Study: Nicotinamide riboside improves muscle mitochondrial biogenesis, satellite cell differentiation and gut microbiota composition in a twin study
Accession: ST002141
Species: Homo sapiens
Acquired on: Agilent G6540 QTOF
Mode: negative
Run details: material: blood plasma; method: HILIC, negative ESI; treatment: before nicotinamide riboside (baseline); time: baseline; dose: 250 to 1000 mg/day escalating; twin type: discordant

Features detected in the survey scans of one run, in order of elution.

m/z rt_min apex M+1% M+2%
626.995 12.27 8.2e2 - -
437.000 12.28 1.0e3 - -
675.001 12.28 1.0e3 - -
871.011 12.28 8.7e2 - -
542.994 12.29 1.1e3 - -
560.997 12.29 9.9e2 - -
378.997 12.29 9.8e2 - -
799.005 12.29 9.8e2 - -
744.997 12.29 9.5e2 - -
260.994 12.29 8.9e2 - -
443.001 12.29 8.7e2 - -
863.010 12.29 8.6e2 - -
885.016 12.29 8.0e2 - -
955.015 12.29 7.9e2 - -
1007.011 12.29 7.6e2 - -
380.999 12.30 1.2e3 - -
389.000 12.30 1.0e3 - -
793.006 12.30 9.0e2 - -
487.001 12.31 1.2e3 - -
632.997 12.31 1.1e3 - -
248.998 12.31 8.4e2 - -
813.012 12.31 8.0e2 - -
530.992 12.32 1.2e3 - -
695.001 12.32 1.1e3 - -
386.996 12.32 9.9e2 - -
776.998 12.32 7.7e2 - -
464.994 12.33 1.1e3 - -
272.997 12.33 9.5e2 - -
791.003 12.33 9.2e2 - -
779.002 12.33 8.6e2 - -
318.990 12.34 1.2e3 - -
484.999 12.34 1.0e3 - -
843.014 12.34 8.5e2 - -
349.000 12.35 1.1e3 - -
729.006 12.35 1.0e3 - -
392.988 12.36 1.2e3 - -
384.991 12.36 1.1e3 - -
483.001 12.36 1.1e3 - -
683.001 12.36 1.1e3 - -
288.995 12.36 1.0e3 - -
465.002 12.38 1.1e3 - -
366.996 12.38 1.1e3 - -
370.992 12.38 1.1e3 - -
524.993 12.38 1.1e3 - -
477.000 12.38 1.0e3 - -
438.992 12.38 9.9e2 - -
292.990 12.38 9.1e2 - -
372.994 12.39 1.2e3 - -
394.986 12.39 1.1e3 - -
442.991 12.39 8.9e2 - -
775.011 12.39 8.4e2 - -
693.008 12.40 8.8e2 - -
416.994 12.41 9.0e2 - -
700.996 12.41 8.8e2 - -
520.994 12.42 1.2e3 - -
502.992 12.43 9.7e2 - -
1029.009 12.43 8.6e2 - -
707.008 12.45 9.4e2 - -
282.998 12.46 8.9e2 - -
